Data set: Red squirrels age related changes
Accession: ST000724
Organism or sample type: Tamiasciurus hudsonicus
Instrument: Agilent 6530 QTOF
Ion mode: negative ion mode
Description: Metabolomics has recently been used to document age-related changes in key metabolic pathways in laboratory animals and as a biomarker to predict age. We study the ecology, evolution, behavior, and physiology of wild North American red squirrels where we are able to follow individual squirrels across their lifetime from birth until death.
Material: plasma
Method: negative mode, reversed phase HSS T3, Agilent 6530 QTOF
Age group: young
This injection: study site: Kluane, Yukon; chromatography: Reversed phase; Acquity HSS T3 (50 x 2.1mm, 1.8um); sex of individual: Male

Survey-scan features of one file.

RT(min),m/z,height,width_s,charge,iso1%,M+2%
0.47,146.939,1.5e3,5,-,-,-
0.49,257.818,4.8e3,3,-,-,-
0.49,197.807,2.4e3,3,-,-,-
0.49,259.816,1.5e3,3,-,-,-
0.50,160.841,1.1e4,3,-,-,-
0.50,162.838,1.0e4,3,-,-,-
0.50,148.949,5.2e3,3,-,-,-
0.50,164.836,3.4e3,3,-,-,-
0.51,272.958,3.4e3,2,-,-,-
0.51,150.946,2.7e3,3,-,-,-
0.52,216.937,2.2e3,3,-,-,-
0.52,242.941,1.6e3,3,-,-,-
0.52,284.925,1.5e3,2,-,-,-
0.53,294.953,9.1e3,3,-,-,-
0.53,430.929,6.4e3,2,1,22,-
0.53,102.957,6.0e3,2,-,-,-
0.53,199.069,4.5e3,5,-,-,-
0.53,213.085,4.2e3,4,-,-,-
0.53,378.917,1.8e3,3,-,-,-
0.53,131.082,1.5e3,6,-,-,-
0.54,566.903,5.7e3,2,-,-,-
0.54,498.916,4.9e3,3,-,-,-
0.54,634.890,4.7e3,3,1,25,-
0.54,621.010,4.3e3,2,-,-,-
0.54,403.032,4.0e3,3,-,-,-
0.54,471.019,3.7e3,3,-,-,-
0.54,553.023,3.5e3,3,-,-,-
0.54,485.034,3.3e3,3,-,-,-
0.54,702.877,3.2e3,2,-,-,-
0.54,417.048,3.1e3,3,-,-,-
0.54,267.057,2.4e3,3,-,-,-
0.54,281.073,2.3e3,4,-,-,-
0.54,562.898,2.2e3,2,-,-,-
0.54,494.911,2.0e3,2,-,-,-
0.54,849.850,1.9e3,2,-,-,-
0.54,582.879,1.5e3,3,-,-,-
0.54,514.894,1.5e3,2,-,-,-
0.54,650.867,1.5e3,3,-,-,-
0.54,674.981,5.3e3,2,-,-,-
0.54,606.995,5.1e3,3,-,-,-
0.54,539.007,4.6e3,2,1,19,-
0.54,742.969,4.3e3,2,-,-,-
0.54,688.998,4.1e3,2,1,24,-
0.54,756.985,3.6e3,2,-,-,-
0.54,835.877,3.2e3,2,-,-,-
0.54,824.969,2.7e3,2,-,-,-
0.54,349.059,2.7e3,3,-,-,-
0.54,630.887,2.5e3,2,-,-,-
0.54,781.866,1.6e3,2,-,-,-
0.54,891.830,1.5e3,2,-,-,-
0.55,400.909,1.1e4,3,-,-,-
0.55,690.881,1.0e4,2,-,-,-
0.55,766.856,1.0e4,2,-,-,-
0.55,332.921,9.2e3,3,-,-,-
0.55,793.363,6.2e3,2,2,156,-
0.55,698.870,6.1e3,2,-,-,-
0.55,861.350,5.5e3,2,2,121,-
0.55,264.934,5.5e3,3,-,-,-
0.55,997.328,5.3e3,2,-,-,-
0.55,895.343,5.1e3,2,-,-,-
0.55,929.338,4.7e3,2,2,122,-
0.55,725.375,3.8e3,2,-,-,-
0.55,767.357,3.4e3,2,-,-,-
0.55,971.849,2.8e3,2,-,-,-
0.55,759.871,2.6e3,2,-,-,-
0.55,742.849,2.2e3,2,-,-,-
0.55,470.896,2.1e3,3,-,-,-
0.55,843.875,1.5e3,2,-,-,-
0.56,761.843,3.4e3,2,-,-,-
0.56,128.959,2.3e3,3,-,-,-
0.57,434.862,1.1e4,3,-,-,-
0.57,444.892,1.0e4,2,-,-,-
0.57,512.881,1.0e4,2,-,-,-
0.58,290.856,1.1e4,3,-,-,-
0.58,482.791,9.1e3,2,-,-,-
0.58,472.764,8.4e3,3,-,-,-
0.58,414.804,8.1e3,3,-,-,-
0.58,480.794,7.0e3,2,-,-,-
0.58,608.737,6.9e3,2,-,-,-
0.58,412.808,6.2e3,3,-,-,-
0.58,470.767,5.1e3,3,-,-,-
0.58,542.746,5.0e3,2,-,-,-
0.58,172.941,5.0e3,2,-,-,-
0.58,474.761,5.0e3,3,-,-,-
0.58,358.844,4.9e3,2,-,-,-
0.58,610.735,4.9e3,2,-,-,-
0.59,346.818,1.1e4,3,-,-,-
0.59,344.820,9.0e3,3,-,-,-
0.59,160.915,8.3e3,3,-,-,-
0.59,462.735,6.2e3,2,-,-,-
0.59,580.651,5.7e3,2,-,-,-
0.59,530.722,5.7e3,3,-,-,-
0.59,96.922,5.6e3,3,-,-,-
0.59,162.912,5.4e3,3,-,-,-
0.59,464.733,5.2e3,2,-,-,-
0.59,404.777,5.2e3,3,-,-,-
0.59,222.869,4.7e3,3,-,-,-
0.59,522.690,4.6e3,2,-,-,-
0.59,406.774,4.3e3,2,-,-,-
0.59,478.713,2.5e3,2,-,-,-
